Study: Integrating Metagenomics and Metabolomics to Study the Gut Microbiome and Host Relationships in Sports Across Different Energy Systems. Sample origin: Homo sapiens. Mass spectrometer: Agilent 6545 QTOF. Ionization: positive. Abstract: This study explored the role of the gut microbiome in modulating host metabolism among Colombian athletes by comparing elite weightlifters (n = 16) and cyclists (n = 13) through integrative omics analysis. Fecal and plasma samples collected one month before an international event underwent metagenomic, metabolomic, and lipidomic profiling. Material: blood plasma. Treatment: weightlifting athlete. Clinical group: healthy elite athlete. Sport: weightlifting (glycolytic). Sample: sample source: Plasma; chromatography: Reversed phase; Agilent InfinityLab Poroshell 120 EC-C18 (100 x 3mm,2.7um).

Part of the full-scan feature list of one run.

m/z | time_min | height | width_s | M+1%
225.103 | 17.10 | 4.1e3 | 6 | -
637.161 | 17.10 | 3.3e3 | 7 | -
1091.690 | 17.10 | 2.8e3 | 4 | 110
285.121 | 17.11 | 7.2e3 | 4 | -
271.144 | 17.11 | 6.7e3 | 5 | -
883.403 | 17.11 | 6.6e3 | 4 | -
227.118 | 17.11 | 6.1e3 | 5 | -
256.120 | 17.11 | 6.1e3 | 4 | -
253.098 | 17.11 | 6.1e3 | 4 | -
1094.717 | 17.11 | 5.5e3 | 4 | -
1064.670 | 17.11 | 5.5e3 | 4 | -
619.196 | 17.11 | 5.3e3 | 4 | -
623.227 | 17.11 | 4.8e3 | 5 | -
1066.685 | 17.11 | 4.8e3 | 4 | 78
645.256 | 17.11 | 4.5e3 | 4 | -
599.251 | 17.11 | 4.4e3 | 4 | -
243.111 | 17.11 | 4.4e3 | 4 | -
1052.708 | 17.11 | 4.2e3 | 4 | -
478.198 | 17.11 | 3.9e3 | 4 | -
240.126 | 17.11 | 3.7e3 | 4 | -
212.237 | 17.11 | 2.5e3 | 12 | -
315.253 | 17.11 | 2.5e3 | 5 | -
297.243 | 17.13 | 5.4e3 | 19 | -
537.414 | 17.13 | 3.3e3 | 5 | -
578.128 | 17.13 | 1.9e3 | 10 | -
445.389 | 17.14 | 6.3e3 | 6 | -
489.417 | 17.14 | 4.1e3 | 4 | -
511.398 | 17.14 | 2.4e3 | 4 | -
357.068 | 17.14 | 2.1e3 | 21 | -
752.673 | 17.14 | 1.5e3 | 10 | -
545.418 | 17.16 | 7.1e3 | 16 | 45
462.416 | 17.16 | 5.7e3 | 5 | -
535.472 | 17.16 | 5.1e3 | 5 | -
401.363 | 17.16 | 4.4e3 | 8 | -
467.373 | 17.16 | 3.9e3 | 5 | -
352.358 | 17.16 | 2.9e3 | 5 | -
149.046 | 17.16 | 2.8e3 | 51 | -
356.071 | 17.16 | 2.6e3 | 16 | -
383.331 | 17.16 | 2.2e3 | 18 | -
719.541 | 17.16 | 2.2e3 | 12 | -
385.346 | 17.16 | 2.1e3 | 4 | -
777.582 | 17.16 | 2.1e3 | 8 | -
521.485 | 17.16 | 1.7e3 | 4 | -
565.404 | 17.18 | 8.1e3 | 7 | -
553.483 | 17.18 | 7.3e3 | 6 | -
789.561 | 17.18 | 5.8e3 | 12 | -
403.359 | 17.18 | 5.4e3 | 6 | -
564.398 | 17.18 | 5.1e3 | 7 | -
802.538 | 17.18 | 5.0e3 | 8 | -
541.449 | 17.18 | 3.4e3 | 4 | -
774.628 | 17.18 | 3.3e3 | 7 | -
711.542 | 17.18 | 3.2e3 | 22 | -
549.452 | 17.18 | 3.0e3 | 39 | -
932.508 | 17.18 | 3.0e3 | 29 | -
402.359 | 17.18 | 2.8e3 | 79 | -
592.494 | 17.18 | 2.7e3 | 15 | -
897.456 | 17.18 | 2.6e3 | 35 | -
752.521 | 17.18 | 2.5e3 | 14 | -
791.626 | 17.18 | 2.5e3 | 53 | -
221.085 | 17.18 | 2.3e3 | 25 | -
565.446 | 17.18 | 2.3e3 | 6 | -
626.216 | 17.18 | 2.2e3 | 5 | -
840.590 | 17.18 | 2.1e3 | 21 | -
1000.286 | 17.18 | 2.0e3 | 7 | -
723.540 | 17.18 | 2.0e3 | 17 | -
163.148 | 17.19 | 3.9e3 | 9 | -
740.640 | 17.19 | 3.5e3 | 48 | -
822.755 | 17.19 | 2.7e3 | 70 | -
860.618 | 17.19 | 2.4e3 | 18 | -
728.579 | 17.19 | 2.3e3 | 11 | -
859.604 | 17.19 | 2.2e3 | 20 | -
901.805 | 17.19 | 2.2e3 | 39 | -
830.618 | 17.19 | 2.1e3 | 8 | -
835.664 | 17.19 | 2.1e3 | 11 | -
587.430 | 17.19 | 2.0e3 | 5 | -
850.559 | 17.19 | 1.9e3 | 9 | -
767.696 | 17.19 | 1.9e3 | 12 | -
535.378 | 17.21 | 6.2e3 | 7 | -
564.471 | 17.21 | 3.5e3 | 20 | -
239.162 | 17.21 | 3.1e3 | 6 | -
613.440 | 17.21 | 3.1e3 | 9 | -
800.614 | 17.21 | 3.0e3 | 50 | -
876.802 | 17.21 | 3.0e3 | 37 | -
123.117 | 17.21 | 2.9e3 | 23 | -
754.574 | 17.21 | 2.3e3 | 9 | -
563.502 | 17.21 | 2.2e3 | 16 | -
1054.298 | 17.23 | 4.3e3 | 55 | -
796.701 | 17.23 | 2.4e3 | 8 | -
976.494 | 17.23 | 2.4e3 | 20 | -
721.588 | 17.23 | 2.4e3 | 26 | -
863.790 | 17.23 | 2.3e3 | 24 | -
69.070 | 17.23 | 2.2e3 | 8 | -
809.740 | 17.23 | 2.0e3 | 11 | -
393.322 | 17.23 | 2.0e3 | 6 | -
880.666 | 17.23 | 2.0e3 | 8 | -
951.482 | 17.23 | 1.8e3 | 12 | -
1074.308 | 17.24 | 7.5e3 | 52 | 70
421.368 | 17.24 | 2.9e3 | 4 | -
848.649 | 17.24 | 2.9e3 | 22 | -
559.515 | 17.24 | 2.5e3 | 11 | -
299.258 | 17.24 | 2.3e3 | 8 | -
776.607 | 17.24 | 2.0e3 | 16 | -
700.597 | 17.24 | 1.6e3 | 5 | -
888.804 | 17.26 | 6.6e3 | 49 | 60
537.537 | 17.26 | 6.2e3 | 18 | 48
691.567 | 17.26 | 4.1e3 | 36 | -
181.159 | 17.26 | 3.0e3 | 6 | -
542.477 | 17.26 | 2.8e3 | 6 | -
1059.796 | 17.26 | 2.5e3 | 69 | -
399.251 | 17.26 | 2.3e3 | 26 | -
801.683 | 17.26 | 2.3e3 | 51 | -
855.705 | 17.26 | 2.1e3 | 20 | -
1025.252 | 17.26 | 1.8e3 | 10 | -
851.786 | 17.26 | 1.7e3 | 6 | -
982.261 | 17.28 | 7.2e3 | 42 | -
860.509 | 17.28 | 5.2e3 | 25 | -
282.251 | 17.28 | 3.3e3 | 9 | -
774.635 | 17.28 | 2.8e3 | 11 | -
895.338 | 17.28 | 2.6e3 | 10 | -
796.739 | 17.28 | 2.1e3 | 14 | -
541.460 | 17.28 | 2.0e3 | 12 | -
850.606 | 17.28 | 1.7e3 | 7 | -
1073.309 | 17.29 | 7.3e3 | 68 | -
451.376 | 17.29 | 6.2e3 | 4 | -
573.451 | 17.29 | 5.2e3 | 14 | -
907.496 | 17.29 | 4.7e3 | 44 | -
1055.298 | 17.29 | 4.3e3 | 59 | 98
909.512 | 17.29 | 4.0e3 | 32 | 62
890.500 | 17.29 | 3.1e3 | 31 | -
600.469 | 17.29 | 2.8e3 | 66 | -
840.632 | 17.29 | 1.8e3 | 15 | -
563.468 | 17.31 | 8.2e3 | 17 | -
854.575 | 17.31 | 6.7e3 | 23 | 58
299.351 | 17.31 | 6.2e3 | 43 | -
948.468 | 17.31 | 5.2e3 | 33 | 67
664.625 | 17.31 | 4.7e3 | 13 | 53
445.369 | 17.31 | 3.7e3 | 12 | -
586.453 | 17.31 | 3.5e3 | 49 | -
279.094 | 17.31 | 3.3e3 | 56 | -
121.064 | 17.31 | 3.2e3 | 89 | -
854.656 | 17.31 | 2.3e3 | 24 | -
824.768 | 17.31 | 2.2e3 | 21 | -
371.101 | 17.33 | 5.1e3 | 21 | -
900.803 | 17.33 | 3.7e3 | 21 | -
445.120 | 17.33 | 2.6e3 | 28 | -
878.474 | 17.33 | 2.6e3 | 29 | -
429.090 | 17.33 | 1.9e3 | 10 | -
933.514 | 17.33 | 1.8e3 | 7 | -
93.034 | 17.34 | 7.5e3 | 4 | -
1072.309 | 17.34 | 7.3e3 | 65 | -
279.160 | 17.34 | 6.0e3 | 5 | -
561.488 | 17.34 | 5.6e3 | 34 | 58
798.632 | 17.34 | 4.9e3 | 21 | -
1058.793 | 17.34 | 3.3e3 | 54 | -
569.479 | 17.34 | 3.0e3 | 8 | -
986.256 | 17.34 | 2.9e3 | 35 | -
924.272 | 17.34 | 2.5e3 | 16 | -
895.004 | 17.34 | 2.5e3 | 15 | -
934.882 | 17.34 | 2.4e3 | 65 | -
830.602 | 17.34 | 2.3e3 | 6 | -
552.472 | 17.34 | 2.3e3 | 6 | -
874.786 | 17.34 | 2.0e3 | 27 | -
898.608 | 17.34 | 1.7e3 | 13 | -
848.772 | 17.36 | 3.8e3 | 45 | 62
728.571 | 17.36 | 2.7e3 | 28 | -
571.432 | 17.36 | 2.6e3 | 24 | -
631.484 | 17.36 | 2.4e3 | 31 | -
675.531 | 17.36 | 1.8e3 | 7 | -
855.661 | 17.36 | 1.7e3 | 7 | -
435.348 | 17.38 | 9.0e3 | 4 | -
405.374 | 17.38 | 8.0e3 | 6 | -
601.481 | 17.38 | 3.5e3 | 15 | -
613.520 | 17.38 | 2.7e3 | 18 | -
566.413 | 17.38 | 2.6e3 | 11 | -
925.270 | 17.38 | 2.4e3 | 10 | 78
854.625 | 17.38 | 2.3e3 | 31 | -
223.063 | 17.38 | 2.2e3 | 7 | -
822.676 | 17.38 | 1.9e3 | 9 | -
800.671 | 17.38 | 1.9e3 | 24 | -
101.060 | 17.39 | 7.7e3 | 5 | -
628.376 | 17.39 | 6.4e3 | 32 | -
111.044 | 17.39 | 5.5e3 | 4 | -
253.253 | 17.39 | 5.0e3 | 6 | -
532.441 | 17.39 | 3.7e3 | 20 | -
924.016 | 17.39 | 2.8e3 | 101 | -
894.666 | 17.39 | 1.9e3 | 6 | -
636.462 | 17.39 | 1.7e3 | 10 | -
256.300 | 17.39 | 1.6e3 | 11 | -
906.491 | 17.41 | 8.0e3 | 42 | -
393.299 | 17.41 | 5.5e3 | 4 | -
371.316 | 17.41 | 5.5e3 | 4 | -
1036.778 | 17.41 | 2.9e3 | 59 | 91
886.524 | 17.41 | 2.9e3 | 65 | -
81.070 | 17.41 | 2.4e3 | 4 | -
355.285 | 17.41 | 2.3e3 | 5 | -
598.453 | 17.41 | 2.3e3 | 5 | -
549.411 | 17.41 | 2.1e3 | 7 | -
719.579 | 17.41 | 2.1e3 | 11 | -
980.279 | 17.41 | 2.1e3 | 17 | -
754.570 | 17.41 | 2.0e3 | 5 | -
868.514 | 17.41 | 2.0e3 | 19 | -
908.508 | 17.43 | 6.5e3 | 41 | -
516.424 | 17.43 | 5.2e3 | 14 | 34
533.454 | 17.43 | 3.0e3 | 33 | -
981.279 | 17.43 | 2.1e3 | 17 | -
849.558 | 17.43 | 1.8e3 | 6 | -
312.327 | 17.44 | 7.7e3 | 6 | -
983.261 | 17.44 | 7.0e3 | 36 | 86
601.527 | 17.44 | 4.4e3 | 10 | 43
742.625 | 17.44 | 3.6e3 | 9 | -
898.463 | 17.44 | 2.9e3 | 36 | -
591.431 | 17.44 | 2.9e3 | 25 | -
836.670 | 17.44 | 2.6e3 | 8 | -
974.478 | 17.44 | 2.6e3 | 33 | -
842.617 | 17.44 | 2.0e3 | 7 | -
675.543 | 17.44 | 1.7e3 | 5 | -
896.453 | 17.46 | 4.9e3 | 37 | -
589.445 | 17.46 | 4.4e3 | 8 | -
1059.295 | 17.46 | 4.0e3 | 67 | 51
629.379 | 17.46 | 3.0e3 | 32 | -
866.501 | 17.46 | 2.3e3 | 24 | -
298.380 | 17.46 | 2.3e3 | 38 | -
803.249 | 17.46 | 2.1e3 | 15 | -
830.616 | 17.46 | 1.6e3 | 11 | -
909.680 | 17.46 | 1.5e3 | 16 | -
854.701 | 17.47 | 3.1e3 | 178 | -
598.512 | 17.47 | 3.0e3 | 11 | -
674.506 | 17.47 | 3.0e3 | 34 | -
546.423 | 17.47 | 2.8e3 | 10 | -
741.560 | 17.47 | 2.3e3 | 27 | -
792.711 | 17.47 | 1.6e3 | 9 | -
916.519 | 17.47 | 1.5e3 | 8 | -
515.414 | 17.49 | 4.8e3 | 21 | -
802.248 | 17.49 | 2.2e3 | 32 | -
283.264 | 17.49 | 1.9e3 | 16 | -
764.538 | 17.51 | 5.1e3 | 6 | -
537.396 | 17.51 | 3.5e3 | 21 | -
850.784 | 17.51 | 2.5e3 | 63 | -
447.345 | 17.51 | 2.4e3 | 20 | -
679.431 | 17.51 | 2.0e3 | 9 | -
569.479 | 17.51 | 1.9e3 | 9 | -
296.295 | 17.52 | 8.5e3 | 5 | -
69.070 | 17.52 | 8.4e3 | 5 | -
776.234 | 17.52 | 8.3e3 | 6 | 66
111.117 | 17.52 | 8.2e3 | 4 | -
109.101 | 17.52 | 8.0e3 | 6 | -
121.101 | 17.52 | 7.4e3 | 5 | -
100.076 | 17.52 | 7.0e3 | 5 | -
135.117 | 17.52 | 6.3e3 | 5 | -
1000.790 | 17.52 | 6.1e3 | 5 | 56
149.133 | 17.52 | 6.0e3 | 4 | -
139.112 | 17.52 | 5.1e3 | 5 | -
163.148 | 17.52 | 4.5e3 | 6 | -
111.081 | 17.52 | 4.4e3 | 5 | -
153.128 | 17.52 | 4.4e3 | 4 | -
123.117 | 17.52 | 4.3e3 | 5 | -
57.070 | 17.52 | 4.3e3 | 9 | -
107.086 | 17.52 | 4.2e3 | 7 | -
599.465 | 17.52 | 4.0e3 | 10 | -
125.096 | 17.52 | 3.8e3 | 6 | -
55.055 | 17.52 | 3.6e3 | 5 | -
71.086 | 17.52 | 3.5e3 | 19 | -
271.319 | 17.52 | 3.4e3 | 127 | -
862.787 | 17.52 | 2.8e3 | 66 | -
265.254 | 17.52 | 2.7e3 | 10 | -
155.071 | 17.52 | 2.5e3 | 21 | -
656.516 | 17.52 | 2.3e3 | 11 | -
336.327 | 17.52 | 2.2e3 | 6 | -
778.691 | 17.52 | 1.9e3 | 16 | -
902.812 | 17.52 | 1.8e3 | 13 | -
741.645 | 17.52 | 1.6e3 | 6 | -
119.086 | 17.52 | 1.6e3 | 12 | -
97.102 | 17.54 | 7.3e3 | 6 | -
985.258 | 17.54 | 4.1e3 | 39 | -
83.086 | 17.54 | 3.5e3 | 5 | -
431.352 | 17.54 | 3.2e3 | 8 | -
212.238 | 17.54 | 2.9e3 | 31 | -
1000.286 | 17.54 | 2.0e3 | 26 | 98
752.643 | 17.54 | 1.7e3 | 13 | -
857.717 | 17.54 | 1.6e3 | 22 | -
398.342 | 17.56 | 3.3e3 | 10 | -
921.458 | 17.56 | 2.5e3 | 42 | -
764.524 | 17.59 | 6.0e3 | 25 | 54
972.466 | 17.59 | 3.7e3 | 27 | 80
742.669 | 17.59 | 1.5e3 | 8 | -
826.597 | 17.59 | 1.4e3 | 12 | -
920.456 | 17.61 | 3.9e3 | 43 | -
517.388 | 17.61 | 3.0e3 | 4 | -
774.636 | 17.61 | 2.9e3 | 5 | -
796.738 | 17.61 | 2.1e3 | 12 | -
801.621 | 17.61 | 1.6e3 | 12 | -
347.177 | 17.62 | 4.3e3 | 5 | -
865.489 | 17.62 | 2.4e3 | 29 | -
755.572 | 17.62 | 1.9e3 | 10 | -
776.610 | 17.62 | 1.8e3 | 7 | -
968.715 | 17.62 | 1.4e3 | 10 | -
184.088 | 17.64 | 2.9e3 | 8 | -
866.516 | 17.64 | 2.0e3 | 9 | -
860.616 | 17.64 | 1.8e3 | 11 | -
719.574 | 17.64 | 1.8e3 | 8 | -
840.591 | 17.64 | 1.7e3 | 7 | -
194.118 | 17.64 | 1.6e3 | 9 | -
910.517 | 17.66 | 1.8e3 | 6 | -
887.524 | 17.66 | 1.7e3 | 10 | -
597.509 | 17.67 | 7.5e3 | 7 | 47
820.585 | 17.67 | 5.2e3 | 23 | -
799.604 | 17.67 | 5.0e3 | 56 | -
682.636 | 17.67 | 2.8e3 | 21 | -
753.568 | 17.67 | 2.2e3 | 36 | -
873.544 | 17.67 | 2.1e3 | 18 | -
540.449 | 17.67 | 1.5e3 | 9 | -
177.113 | 17.67 | 1.4e3 | 7 | -
816.626 | 17.69 | 3.3e3 | 8 | -
706.585 | 17.69 | 2.6e3 | 52 | -
793.052 | 17.69 | 2.4e3 | 17 | -
850.669 | 17.69 | 2.4e3 | 25 | -
795.728 | 17.69 | 2.1e3 | 18 | -
844.620 | 17.69 | 1.8e3 | 13 | -
761.222 | 17.71 | 7.0e3 | 20 | 55
223.064 | 17.71 | 4.2e3 | 14 | -
865.526 | 17.71 | 3.2e3 | 31 | -
815.692 | 17.71 | 2.7e3 | 81 | -
774.653 | 17.71 | 2.6e3 | 5 | -
922.467 | 17.71 | 2.3e3 | 36 | -
670.469 | 17.71 | 2.3e3 | 4 | -
830.698 | 17.71 | 1.8e3 | 10 | -
717.590 | 17.71 | 1.7e3 | 10 | -
740.559 | 17.72 | 2.6e3 | 21 | -
297.082 | 17.72 | 2.5e3 | 10 | -
833.655 | 17.72 | 2.3e3 | 18 | -
341.018 | 17.74 | 8.3e3 | 14 | 28
824.556 | 17.74 | 7.2e3 | 25 | 58
831.571 | 17.74 | 5.1e3 | 26 | -
221.085 | 17.74 | 5.0e3 | 19 | -
848.548 | 17.74 | 3.9e3 | 30 | 77
557.095 | 17.74 | 3.0e3 | 11 | -
777.578 | 17.74 | 2.7e3 | 30 | -
823.604 | 17.74 | 2.5e3 | 23 | -
794.059 | 17.74 | 2.1e3 | 14 | -
738.555 | 17.74 | 2.0e3 | 8 | -
876.572 | 17.74 | 1.9e3 | 16 | -
944.467 | 17.74 | 1.8e3 | 14 | -
798.601 | 17.76 | 8.6e3 | 152 | -
819.610 | 17.76 | 7.8e3 | 82 | -
872.541 | 17.76 | 4.8e3 | 20 | -
391.286 | 17.76 | 4.6e3 | 8 | -
821.586 | 17.76 | 3.1e3 | 18 | -
326.966 | 17.76 | 2.7e3 | 8 | -
719.576 | 17.76 | 2.3e3 | 28 | -
800.667 | 17.76 | 2.3e3 | 25 | -
874.551 | 17.76 | 2.1e3 | 10 | -
734.618 | 17.76 | 1.8e3 | 6 | -
147.066 | 17.77 | 5.8e3 | 12 | -
764.556 | 17.77 | 4.2e3 | 26 | -
791.627 | 17.77 | 2.7e3 | 31 | -
825.662 | 17.77 | 2.0e3 | 12 | -
816.635 | 17.79 | 3.1e3 | 98 | -
733.599 | 17.79 | 2.8e3 | 10 | -
71.086 | 17.79 | 2.7e3 | 8 | -
840.584 | 17.79 | 1.7e3 | 8 | -
773.622 | 17.80 | 5.2e3 | 34 | -
856.584 | 17.80 | 3.0e3 | 10 | -
848.652 | 17.80 | 2.6e3 | 24 | -
748.614 | 17.80 | 2.6e3 | 14 | -
418.034 | 17.80 | 2.1e3 | 8 | -
635.464 | 17.82 | 7.7e3 | 8 | 43
823.540 | 17.82 | 4.8e3 | 28 | -
792.670 | 17.82 | 2.5e3 | 81 | -
659.484 | 17.82 | 2.1e3 | 5 | -
790.620 | 17.84 | 7.8e3 | 154 | -
263.238 | 17.84 | 7.3e3 | 9 | -
838.631 | 17.84 | 7.1e3 | 177 | 53
59.050 | 17.84 | 5.8e3 | 26 | -
312.327 | 17.84 | 5.0e3 | 6 | -
707.543 | 17.84 | 4.8e3 | 34 | -
823.641 | 17.84 | 3.3e3 | 54 | -
764.599 | 17.84 | 3.3e3 | 11 | -
755.605 | 17.84 | 3.0e3 | 36 | -
57.070 | 17.84 | 2.7e3 | 19 | -
755.541 | 17.84 | 2.6e3 | 33 | -
835.664 | 17.84 | 2.6e3 | 36 | -
740.563 | 17.84 | 2.6e3 | 14 | -
846.540 | 17.84 | 2.6e3 | 18 | -
748.577 | 17.84 | 2.5e3 | 31 | -
728.521 | 17.84 | 2.5e3 | 22 | -
123.117 | 17.84 | 2.4e3 | 10 | -
775.641 | 17.84 | 2.3e3 | 9 | -
855.704 | 17.84 | 2.1e3 | 29 | -
828.684 | 17.84 | 1.7e3 | 22 | -
757.620 | 17.85 | 7.3e3 | 47 | -
445.121 | 17.85 | 7.1e3 | 8 | -
799.540 | 17.85 | 6.2e3 | 30 | 67
317.269 | 17.85 | 5.6e3 | 7 | -
614.537 | 17.85 | 3.4e3 | 6 | -
245.227 | 17.85 | 2.9e3 | 7 | -
95.086 | 17.85 | 2.8e3 | 7 | -
706.572 | 17.85 | 2.8e3 | 13 | -
924.498 | 17.85 | 2.2e3 | 20 | -
115.075 | 17.85 | 2.2e3 | 7 | -
525.453 | 17.85 | 2.0e3 | 7 | -
